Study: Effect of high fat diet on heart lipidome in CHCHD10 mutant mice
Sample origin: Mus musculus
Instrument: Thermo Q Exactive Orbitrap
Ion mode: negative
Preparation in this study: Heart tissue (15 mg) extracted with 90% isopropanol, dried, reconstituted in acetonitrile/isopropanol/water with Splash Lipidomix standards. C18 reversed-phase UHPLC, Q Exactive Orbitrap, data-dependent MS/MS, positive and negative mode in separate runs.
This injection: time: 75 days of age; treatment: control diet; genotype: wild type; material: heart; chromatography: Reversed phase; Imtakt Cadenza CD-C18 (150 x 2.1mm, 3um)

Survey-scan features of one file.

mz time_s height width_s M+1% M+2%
606.0745 109 7.8e6 6 19 8
665.0695 109 1.6e6 8 20 7
586.0962 110 8.7e6 6 20 5
693.1194 110 5.7e6 3 14 -
558.0647 110 4.8e6 6 17 -
592.1067 110 1.5e6 3 - -
694.1018 110 1.5e6 5 - -
485.1020 110 9.4e5 5 18 17
784.1508 110 7.9e5 6 28 9
314.0190 110 7.7e5 5 - -
346.0559 111 4.3e7 7 10 2
347.0401 111 6.6e6 7 11 2
245.0431 111 6.1e6 5 7 -
259.0225 111 2.1e6 9 7 -
518.0697 111 1.6e6 3 - -
337.0780 111 1.2e6 5 - -
323.0288 111 1.0e6 7 9 -
576.0756 111 9.1e5 3 - -
300.0397 111 8.4e5 6 - -
715.1015 111 7.7e5 5 - -
362.0509 111 7.7e5 7 10 -
549.1677 113 1.5e6 5 21 -
414.0436 114 2.6e6 7 13 -
430.0174 114 1.7e6 7 11 6
242.0802 114 9.2e5 7 - -
302.1012 114 8.5e5 7 - -
384.9960 114 6.2e5 9 - -
228.0516 115 5.9e6 7 9 -
309.1129 115 2.0e6 8 - -
404.0147 115 1.2e6 6 11 25
419.9887 115 1.2e6 6 - -
213.0494 115 1.1e6 6 - -
258.0620 115 6.8e5 7 12 -
330.0470 116 2.6e6 9 12 -
292.0588 116 2.5e6 6 8 -
377.0859 117 1.6e6 7 13 31
493.0529 117 1.2e6 8 14 -
323.0887 117 1.1e6 7 - -
466.1237 117 1.1e6 8 20 -
308.0327 117 9.7e5 8 - -
259.9823 117 9.5e5 6 - -
275.9562 117 7.4e5 6 - -
271.0042 118 1.0e7 7 3 9
215.0329 118 3.1e6 7 7 34
433.9747 118 2.0e6 6 10 15
509.0265 118 1.8e6 8 15 11
309.0166 118 1.6e6 8 8 11
293.0427 118 1.6e6 8 - -
277.0589 118 1.1e6 8 - -
330.9986 118 1.0e6 7 - -
507.9072 118 1.0e6 6 - -
207.9687 118 9.4e5 8 - -
580.9719 118 9.4e5 6 - -
418.0008 118 9.4e5 6 - -
344.9366 118 7.6e5 6 - -
509.9042 118 7.0e5 6 - -
491.9336 118 6.7e5 6 - -
286.9781 120 1.2e7 7 4 11
267.0736 120 8.4e6 9 11 -
249.0221 120 3.5e6 7 - -
471.0706 120 3.2e6 9 14 3
558.9895 120 1.3e6 6 13 23
596.9460 120 1.3e6 6 14 37
449.9488 120 1.2e6 6 - -
293.0331 120 1.1e6 8 - -
574.9634 120 1.1e6 6 - -
392.0887 120 9.9e5 8 13 -
537.0075 120 9.6e5 6 - -
293.0495 120 9.3e5 7 17 -
381.0671 120 8.1e5 6 - -
612.9200 120 7.5e5 6 - -
346.9725 120 6.5e5 8 - -
430.0436 120 6.2e5 6 - -
302.0663 121 8.4e6 8 12 32
380.0824 121 8.3e6 7 13 2
357.0553 121 4.9e6 6 11 -
368.0769 121 4.4e6 8 12 4
279.0390 121 3.3e6 8 8 29
391.1044 121 3.0e6 7 14 3
243.0622 121 1.6e6 9 - -
312.0952 122 8.9e6 8 12 2
305.0127 122 1.6e6 6 10 -
266.0896 122 1.2e6 8 14 -
226.9965 123 1.5e6 9 - -
356.1213 124 3.7e6 7 14 2
333.0941 124 1.1e6 7 15 -
281.0515 124 7.8e5 6 7 -
218.1034 127 2.4e6 8 10 -
277.0737 127 1.1e6 7 11 -
364.1072 127 8.2e5 6 12 -
251.9951 127 6.1e5 7 - -
374.2454 197 1.9e6 10 21 3
420.2512 197 1.1e6 10 25 4
437.2412 198 7.6e5 10 24 4
265.1484 236 7.8e5 9 14 4
568.2693 258 6.7e5 10 32 6
619.2900 267 3.9e6 10 32 7
311.1692 271 1.8e6 15 18 4
612.3314 300 7.9e6 8 34 8
325.1845 312 2.1e6 23 20 4
